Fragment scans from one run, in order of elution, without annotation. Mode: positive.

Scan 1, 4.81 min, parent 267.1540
267.153 (100), 265.136 (18), 249.147 (13), 151.113 (10), 251.199 (9), 162.124 (8), 239.159 (7), 142.115 (7), 113.092 (6), 179.149 (6), 122.995 (5), 133.090 (5), 209.158 (5), 127.110 (5)

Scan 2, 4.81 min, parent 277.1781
275.277 (100), 148.103 (66), 158.098 (65), 93.068 (61), 259.193 (61), 167.111 (60), 91.056 (54), 225.054 (53), 201.048 (52), 237.070 (52), 177.170 (47), 261.187 (44), 191.086 (43), 261.065 (42)

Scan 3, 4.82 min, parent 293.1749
175.103 (100), 177.163 (93), 125.060 (79), 291.184 (75), 193.126 (70), 275.199 (70), 277.214 (70), 237.086 (69), 275.159 (68), 211.175 (67), 149.095 (65), 276.209 (64), 143.101 (63), 87.084 (62)

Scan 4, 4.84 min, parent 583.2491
337.103 (100), 338.099 (28), 335.215 (16), 581.297 (9), 269.123 (6), 337.003 (5), 267.157 (5), 337.029 (5), 335.182 (5), 337.230 (5), 339.109 (4), 581.363 (3), 267.121 (2), 335.155 (2)

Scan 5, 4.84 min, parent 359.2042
163.076 (100), 171.103 (23), 339.221 (20), 343.229 (18), 262.147 (15), 98.067 (15), 99.075 (14), 219.035 (14), 161.057 (14), 185.094 (13), 233.074 (13), 247.001 (12), 271.052 (12), 246.052 (12)

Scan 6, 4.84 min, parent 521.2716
519.320 (100), 277.175 (30), 519.193 (16), 501.312 (14), 99.070 (14), 503.337 (14), 197.124 (14), 205.084 (14), 475.232 (13), 337.102 (12), 200.142 (11), 109.061 (10), 126.035 (10), 491.256 (10)

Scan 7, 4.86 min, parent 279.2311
279.228 (100), 95.089 (58), 107.081 (21), 214.039 (19), 173.133 (19), 153.078 (18), 117.067 (17), 123.107 (16), 137.122 (15), 131.090 (13), 133.101 (12), 93.066 (12), 147.118 (12), 149.135 (12)

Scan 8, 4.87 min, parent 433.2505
433.248 (100), 431.201 (16), 335.159 (12), 121.069 (11), 431.252 (10), 261.110 (10), 233.078 (9), 247.124 (9), 397.223 (9), 217.076 (9), 241.074 (9), 349.185 (9), 167.043 (8), 183.089 (8)

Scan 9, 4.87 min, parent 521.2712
519.267 (100), 519.313 (77), 261.115 (18), 518.302 (17), 337.107 (16), 519.190 (15), 221.120 (14), 331.175 (14), 365.140 (14), 281.176 (14), 93.075 (14), 225.135 (14), 349.157 (14), 363.200 (13)

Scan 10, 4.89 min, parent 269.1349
269.136 (100), 267.157 (46), 251.209 (39), 109.103 (29), 217.171 (26), 121.093 (20), 107.084 (19), 163.070 (17), 207.126 (17), 179.001 (17), 164.149 (16), 211.125 (15), 167.100 (15), 185.154 (11)

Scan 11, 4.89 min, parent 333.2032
149.056 (100), 279.232 (82), 171.098 (58), 149.028 (54), 297.245 (46), 279.210 (40), 331.158 (38), 150.069 (35), 251.238 (33), 183.137 (30), 167.139 (29), 141.116 (25), 223.072 (25), 96.084 (24)

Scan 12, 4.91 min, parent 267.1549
267.156 (100), 159.106 (5), 109.106 (5), 249.149 (4), 131.104 (4), 151.106 (4), 197.049 (4), 233.186 (4), 243.080 (3), 251.133 (3), 176.133 (3), 226.119 (3), 265.192 (3), 189.171 (3)

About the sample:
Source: Homo sapiens
Instrument: maXis
Extract: 80% methanol
Clinical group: deceased
Treatment: decomposition of donor body outdoors
Material: skin swab
Method: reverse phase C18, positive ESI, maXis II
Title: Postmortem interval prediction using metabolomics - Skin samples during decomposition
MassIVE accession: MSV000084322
